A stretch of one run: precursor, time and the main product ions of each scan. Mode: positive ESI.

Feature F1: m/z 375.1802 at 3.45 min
103.055 4
105.070 3
107.049 8
131.049 15
133.065 5
135.080 6
137.060 100
138.063 4
151.075 7
161.060 4
163.075 35
164.079 2
167.070 41
168.078 9
175.075 4
189.091 2
193.086 5

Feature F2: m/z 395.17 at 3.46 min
96.081 3
98.097 100
99.100 4
159.042 8
182.154 14
189.052 7
311.117 54
312.119 5
381.130 5
395.174 3

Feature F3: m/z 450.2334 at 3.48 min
83.050 4
111.044 13
155.070 100
156.074 6
173.081 27
199.097 3
217.107 17
389.180 3
433.205 5

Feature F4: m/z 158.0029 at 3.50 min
55.935 25
63.003 2
72.938 4
73.946 2
74.938 4
76.934 3
78.998 20
88.969 4
89.940 3
90.948 5
97.008 29
106.992 100
107.951 5
114.972 4
115.964 11
117.935 3
117.960 7
125.003 98
125.961 2
128.951 36
135.945 16
146.961 9
153.956 5
158.003 2

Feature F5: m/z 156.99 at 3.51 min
53.940 3
61.011 3
72.938 2
74.938 16
78.997 19
92.948 5
97.008 30
106.992 95
110.071 3
113.964 2
115.964 53
116.005 3
125.003 100
126.955 5
133.950 3
133.975 9

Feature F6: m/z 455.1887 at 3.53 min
56.078 2
65.036 10
79.022 2
114.092 2
165.069 2
424.499 2
455.188 100

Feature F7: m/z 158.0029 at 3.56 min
55.935 23
72.938 4
73.945 2
74.938 4
76.934 2
78.998 21
88.969 4
89.940 2
90.948 5
97.008 27
106.992 100
107.951 5
114.972 4
115.964 12
117.935 3
117.960 8
125.003 92
125.961 2
128.951 30
130.008 2
135.945 15
146.961 8
153.956 4

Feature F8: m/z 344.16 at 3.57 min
78.047 5
106.042 19
123.044 26
124.052 6
129.070 3
131.049 9
137.060 61
138.068 100
139.071 5
144.057 2
150.068 4
151.075 2
157.065 6
161.060 3
163.075 6
175.075 8
176.084 4
189.091 16
194.094 3

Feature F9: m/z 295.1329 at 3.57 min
103.055 9
105.070 6
107.050 4
121.065 9
123.081 3
131.049 28
133.065 56
134.068 2
135.081 30
137.060 9
145.065 9
147.080 6
149.060 4
151.075 12
157.065 3
163.075 100
164.079 6
175.075 3
235.111 6
263.107 7
295.133 4

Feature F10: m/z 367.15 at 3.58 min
137.060 4
159.042 100
160.045 16
351.119 12
352.124 7

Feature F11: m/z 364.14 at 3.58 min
131.049 4
133.065 8
135.081 2
137.060 100
138.063 7
151.076 3
160.992 2
163.075 15
172.050 2
179.002 3
189.091 4
197.012 4
201.067 3
203.107 2
210.074 3
298.050 2
316.062 8

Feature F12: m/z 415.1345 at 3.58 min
137.060 6
211.018 2
212.026 5
225.034 8
264.057 7
269.039 10
270.046 4
309.071 5
313.017 5
316.053 8
321.070 27
322.076 8
324.093 7
331.076 4
336.094 8
339.081 100
340.085 13
354.104 64
355.109 8
357.091 18
371.128 2
372.115 49
373.117 5
387.141 6

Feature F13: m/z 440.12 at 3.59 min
192.995 8
194.974 8
208.990 14
223.005 9
297.993 10
298.996 5
309.022 5
313.016 100
314.019 39
315.023 5
341.011 5
352.038 5
353.045 8
354.054 10
360.029 8
368.033 9
383.057 28
384.063 19
397.074 9
398.078 4
399.089 49
400.093 8
402.076 16
415.083 5
416.091 6
417.095 6
429.062 9
433.095 7

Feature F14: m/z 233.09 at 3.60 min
65.056 5
65.060 2
95.086 2
123.044 7
131.086 3
137.060 43
157.065 2
159.038 9
159.080 5
161.059 9
161.999 2
163.075 2
165.039 7
168.042 11
179.002 6
180.009 8
189.091 19
190.098 2
192.061 11
193.018 2
193.989 5
197.012 7
198.020 13
201.067 89
202.070 3
210.073 100
211.028 2
211.999 5

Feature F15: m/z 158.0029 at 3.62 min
55.935 25
72.938 4
73.945 2
74.938 5
76.933 3
78.998 20
88.969 4
89.940 2
90.948 5
97.008 25
106.992 100
107.951 5
114.972 3
115.964 12
117.935 3
117.960 8
125.003 87
125.961 2
128.951 30
135.945 14
146.961 7
153.956 4
158.003 2

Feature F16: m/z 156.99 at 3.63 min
53.940 4
61.011 3
72.938 2
74.938 17
78.997 18
92.948 6
97.008 29
106.992 99
110.072 3
113.964 2
115.964 59
116.005 3
125.003 100
126.955 5
130.008 2
133.950 3
133.975 10

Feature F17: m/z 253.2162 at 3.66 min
55.055 39
57.070 24
67.055 41
69.070 100
79.055 13
81.070 96
83.086 80
85.065 16
91.055 19
93.070 27
95.086 86
97.065 13
97.102 67
99.081 15
105.070 17
107.086 29
109.102 41
111.080 15
111.117 16
119.085 23
121.101 52
123.117 27
133.101 33
135.117 61
147.117 29
161.132 24
170.048 14
217.195 16

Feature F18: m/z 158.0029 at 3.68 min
55.935 22
63.003 2
72.938 3
73.945 2
74.938 5
76.933 3
78.998 19
88.969 4
89.940 2
90.948 6
97.008 26
106.992 100
107.951 5
114.972 4
115.964 12
117.935 3
117.960 8
125.003 87
125.961 2
128.951 31
135.945 15
146.961 7
153.956 4

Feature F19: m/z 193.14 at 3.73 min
72.045 4
100.076 8
119.049 100
120.053 16
193.142 12

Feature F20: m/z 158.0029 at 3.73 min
55.935 24
72.938 4
73.946 2
74.938 5
76.934 3
78.998 21
88.969 4
90.948 6
97.008 25
106.992 100
107.951 5
114.972 4
115.964 14
117.935 3
117.960 10
125.003 86
125.961 2
128.951 31
133.975 2
135.945 15
146.961 7
153.956 4

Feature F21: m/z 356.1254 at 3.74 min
65.091 15
121.101 3
135.044 14
150.067 3
151.039 3
173.060 31
185.060 21
219.081 3
238.062 13
247.074 12
249.091 19
250.061 6
262.063 5
262.098 14
266.058 4
267.064 4
275.070 17
277.086 55
280.044 4
280.073 100
281.076 9
289.085 13
290.093 19
305.081 10
307.097 27
308.103 9
319.097 4
337.107 21

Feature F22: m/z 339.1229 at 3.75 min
69.070 2
75.059 2
121.888 2
135.044 100
147.044 33
149.060 36
157.065 2
161.060 4
173.059 3
187.075 16
199.076 4
233.096 3
261.090 9
262.295 2
263.073 2
263.107 12
276.078 3
277.085 4
280.073 3
282.310 3
290.089 3
291.102 17
292.074 3
293.080 3
306.088 9
321.112 5

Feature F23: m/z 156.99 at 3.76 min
53.940 3
61.011 3
72.938 3
74.938 16
78.998 17
92.948 5
97.008 31
106.992 97
110.072 2
113.964 2
115.964 57
125.003 100
126.955 6
133.950 3
133.975 9

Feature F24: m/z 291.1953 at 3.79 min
55.055 13
57.034 12
67.055 17
79.055 12
81.071 34
91.055 13
93.070 26
95.086 23
105.070 15
107.049 13
107.086 18
109.065 29
111.081 31
117.070 13
119.086 17
121.101 17
123.080 13
131.086 15
133.101 17
135.081 33
145.101 21
149.096 21
151.075 100
161.096 20
173.131 9
189.128 28
207.138 53
291.194 13

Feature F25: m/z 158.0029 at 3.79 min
55.935 23
63.003 3
72.938 4
73.945 2
74.938 5
76.933 3
78.998 19
88.969 4
90.948 5
97.008 26
106.992 100
107.951 5
114.972 3
115.964 14
117.935 3
117.960 9
125.003 88
125.961 2
128.951 29
133.974 2
135.945 14
146.961 7
153.956 4
158.003 2

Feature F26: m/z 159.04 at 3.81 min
55.935 80
70.958 5
72.938 14
73.946 8
76.934 10
78.998 19
88.969 13
89.940 7
90.948 18
94.944 3
97.008 29
103.055 61
105.935 3
106.992 88
107.951 16
113.964 6
114.972 11
117.034 8
117.935 9
117.960 31
125.003 80
125.961 8
128.951 100
131.049 5
135.945 52
135.969 5
146.961 27
153.956 16

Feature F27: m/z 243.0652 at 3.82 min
68.998 15
84.960 14
115.055 9
129.070 5
135.044 19
141.070 19
143.049 14
157.065 45
159.044 9
167.049 22
169.065 21
173.060 72
175.039 40
175.075 9
185.060 100
186.063 9
187.075 12
195.044 24
197.060 75
198.066 18
201.055 30
213.054 93
214.058 8
215.070 18
225.055 73
226.058 8
238.879 5
243.065 86

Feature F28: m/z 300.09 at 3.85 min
75.104 17
85.899 15
95.086 26
197.892 16
218.056 17
240.091 14
240.232 32
253.882 21
300.092 100

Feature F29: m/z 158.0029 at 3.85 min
55.935 22
72.938 4
74.938 5
76.933 3
78.998 19
88.969 4
90.948 6
97.008 26
106.992 100
107.951 5
114.972 3
115.964 13
117.935 3
117.960 9
125.003 89
128.951 30
135.945 15
146.961 7
153.956 4
158.003 2

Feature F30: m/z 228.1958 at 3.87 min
55.055 15
57.070 5
67.055 39
69.071 24
71.050 4
79.055 3
81.070 44
83.086 38
85.065 3
93.070 9
95.086 100
97.065 4
97.101 21
98.105 3
105.070 3
107.086 5
109.101 71
111.081 3
119.086 12
123.117 5
133.101 15
142.950 10
145.100 3
147.117 5
175.148 21
186.054 4
210.184 3
212.066 24

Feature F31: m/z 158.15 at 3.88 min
55.935 24
57.071 7
63.003 2
72.938 3
73.945 2
76.933 4
78.998 20
88.969 4
89.940 2
90.948 5
97.008 25
102.092 27
106.992 100
107.951 5
114.972 4
117.935 3
117.960 11
125.003 85
125.961 2
128.951 34
135.945 16
146.961 8
153.956 5
158.154 60

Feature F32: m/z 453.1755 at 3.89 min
55.055 9
63.948 6
73.029 2
83.050 15
111.044 20
113.060 3
127.075 8
129.055 2
133.028 3
149.023 33
155.070 93
156.073 4
177.054 3
193.049 100
194.053 6
237.076 31
238.079 3
255.086 16
281.102 22
282.104 2
365.123 3
409.149 5

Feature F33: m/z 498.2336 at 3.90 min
63.918 21
63.922 100
67.992 7
155.070 35
184.005 7
193.049 27
324.185 6

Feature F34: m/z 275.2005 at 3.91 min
55.055 22
63.905 11
63.909 12
67.055 19
69.070 21
79.055 15
81.070 27
83.086 17
91.055 48
93.070 24
95.086 20
105.070 80
107.086 29
109.101 11
117.070 11
119.086 76
121.101 12
131.085 20
133.101 100
145.101 35
147.117 85
149.096 9
159.117 24
161.132 21
171.117 9
173.132 10
257.190 12
275.201 88

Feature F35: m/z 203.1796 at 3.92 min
55.055 3
67.055 7
69.070 8
79.055 3
81.070 22
83.086 3
84.960 16
91.055 4
93.070 16
95.086 60
96.089 3
105.070 30
107.086 36
109.101 44
119.086 59
120.089 3
121.101 19
123.117 11
133.101 32
134.104 2
135.117 5
147.117 55
148.120 4
161.133 22
162.974 5
175.148 21
180.985 4
203.179 100

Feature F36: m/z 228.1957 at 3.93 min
55.055 19
57.070 4
67.055 32
69.070 20
71.050 4
81.070 41
83.086 47
85.065 3
93.070 12
95.086 100
96.089 3
97.065 4
97.102 20
105.070 3
107.086 6
109.101 67
110.105 3
111.080 7
119.086 9
121.101 3
123.117 8
133.101 14
142.950 8
147.117 8
151.148 3
175.148 19
210.185 3
212.066 4

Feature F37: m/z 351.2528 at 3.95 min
67.055 43
69.070 20
79.055 48
81.070 58
83.086 18
91.055 44
93.070 82
95.086 55
105.070 54
107.086 70
109.101 18
119.086 74
121.101 60
131.085 25
133.101 90
135.117 70
145.101 42
147.117 100
149.133 48
157.101 22
159.117 32
161.133 60
171.117 18
173.132 17
175.148 26
185.133 31
241.194 29
259.206 92

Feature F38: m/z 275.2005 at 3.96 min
55.055 22
67.055 22
69.070 22
79.055 17
81.070 35
83.086 22
91.055 41
93.070 28
95.086 27
105.070 79
106.074 11
107.086 29
109.101 13
117.070 9
119.086 72
120.089 14
121.101 19
131.086 19
133.101 100
134.104 24
145.101 29
147.117 79
148.120 20
159.117 17
161.132 18
173.132 9
257.189 10
275.201 64

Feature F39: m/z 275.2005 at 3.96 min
55.055 22
67.055 19
69.070 16
79.055 14
81.070 30
83.086 15
91.055 45
93.070 22
95.086 21
97.101 8
105.070 88
107.086 30
109.102 11
117.070 10
119.086 65
121.101 15
131.086 22
133.101 100
145.101 38
147.117 88
148.120 7
149.096 7
159.117 22
161.132 18
171.117 7
173.132 8
257.190 14
275.200 90

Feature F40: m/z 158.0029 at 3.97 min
55.935 20
57.071 2
72.938 3
74.938 6
76.934 3
78.998 19
88.969 3
90.948 4
95.050 4
97.008 23
102.092 10
106.992 100
107.951 3
114.972 3
115.964 15
117.935 3
117.960 9
125.003 81
128.951 25
135.945 12
141.000 2
146.961 5
153.956 3
158.003 2

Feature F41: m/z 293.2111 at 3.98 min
67.055 2
79.055 4
81.070 4
91.054 3
93.070 3
95.086 2
103.054 8
105.070 12
107.050 6
107.086 8
121.065 14
131.049 60
133.065 100
134.068 7
135.044 14
145.065 6
149.060 23
157.065 3
161.060 88
162.063 7
173.060 7
185.060 4
186.068 7
235.112 11
245.096 4
248.082 2
263.107 9
275.200 3

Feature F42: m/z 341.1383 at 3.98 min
107.049 3
123.044 7
129.070 2
131.049 6
133.065 7
134.036 10
135.044 100
136.052 12
137.060 4
145.065 4
149.060 33
157.065 6
161.060 7
163.075 3
171.080 3
173.060 29
174.065 6
175.074 3
186.067 4
187.075 16
188.079 2
197.060 2
201.091 3
204.078 9
220.906 2
229.085 3
326.114 11
341.138 61

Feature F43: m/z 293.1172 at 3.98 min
91.055 3
93.070 3
95.086 2
103.055 6
105.070 12
107.049 7
107.086 4
121.065 15
131.049 58
132.053 2
133.065 100
134.068 5
135.044 15
145.065 5
149.060 22
157.065 3
161.060 89
162.063 6
171.080 2
173.060 8
185.060 6
186.067 7
217.101 2
235.112 12
245.097 4
248.083 2
263.106 9
293.116 11

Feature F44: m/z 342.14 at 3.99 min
107.049 4
117.070 2
123.044 7
131.049 5
133.065 6
134.036 10
135.044 100
136.047 18
137.059 3
145.065 5
149.060 33
150.063 5
157.065 3
161.060 6
163.075 3
171.080 2
173.060 9
174.063 6
175.074 3
187.075 7
188.079 3
197.060 3
201.091 3
203.070 2
229.086 3
326.115 9
327.118 3
342.142 24

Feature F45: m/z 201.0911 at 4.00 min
57.034 7
57.071 25
89.060 4
114.956 6
115.055 6
127.112 4
128.062 17
128.951 5
131.085 4
143.049 11
143.086 88
144.089 7
145.101 10
155.975 9
159.117 6
171.080 100
172.052 9
172.084 10
173.060 51
177.956 7
186.067 10
201.091 67

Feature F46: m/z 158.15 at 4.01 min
55.935 26
57.071 2
72.938 4
76.934 4
78.998 20
88.969 4
89.940 2
90.948 6
95.049 3
97.008 26
102.092 8
106.992 100
107.951 5
114.972 3
117.935 3
117.960 11
125.003 89
125.961 2
128.951 32
135.945 16
146.961 7
153.956 5
158.154 17

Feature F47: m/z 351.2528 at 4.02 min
67.055 34
69.070 16
79.055 40
81.070 57
91.055 37
93.070 78
95.086 49
105.070 49
107.086 52
109.101 23
119.086 67
121.101 60
131.085 25
133.101 81
135.117 50
145.101 38
147.117 90
149.132 40
157.101 18
159.117 40
161.132 65
171.117 28
173.132 23
175.148 36
185.132 31
199.148 18
241.195 24
259.205 100

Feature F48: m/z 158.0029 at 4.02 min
55.935 20
63.003 2
72.938 3
74.938 6
76.933 3
78.998 21
88.969 4
90.948 4
95.050 2
97.008 25
102.092 7
106.992 100
107.951 4
114.972 3
115.964 14
117.935 2
117.960 9
125.003 81
128.951 26
135.945 13
146.961 6
153.956 3

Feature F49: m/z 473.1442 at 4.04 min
131.049 3
133.029 4
149.023 100
150.027 5
175.039 16
193.050 49
194.054 3
219.065 3
263.092 3
341.066 53
342.069 6
343.082 2
359.076 31
360.078 4
385.092 52
386.096 7
429.118 22
430.120 3
473.143 7

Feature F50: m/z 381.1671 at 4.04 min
81.070 5
159.042 100
160.045 12
365.138 8
381.166 12

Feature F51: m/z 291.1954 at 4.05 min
55.055 19
57.034 23
63.889 23
67.055 22
79.055 30
81.070 41
83.086 18
91.055 20
93.070 26
95.086 17
97.102 20
105.070 22
107.086 31
109.065 35
117.070 25
119.086 37
121.065 15
131.086 34
133.101 16
135.080 100
143.086 18
145.101 35
147.080 32
149.096 16
157.101 16
161.096 19
273.185 17
291.196 17

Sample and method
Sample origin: Euphorbiaceae
MS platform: Q-Exactive Plus
Preparation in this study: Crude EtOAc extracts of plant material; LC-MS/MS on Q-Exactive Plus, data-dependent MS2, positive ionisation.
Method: Q-Exactive Plus, ddMS2, positive mode
Setting: New Caledonia
Material: plant crude extract
Extract: ethyl acetate
Dataset: New Caledonian Euphorbiaceae part2
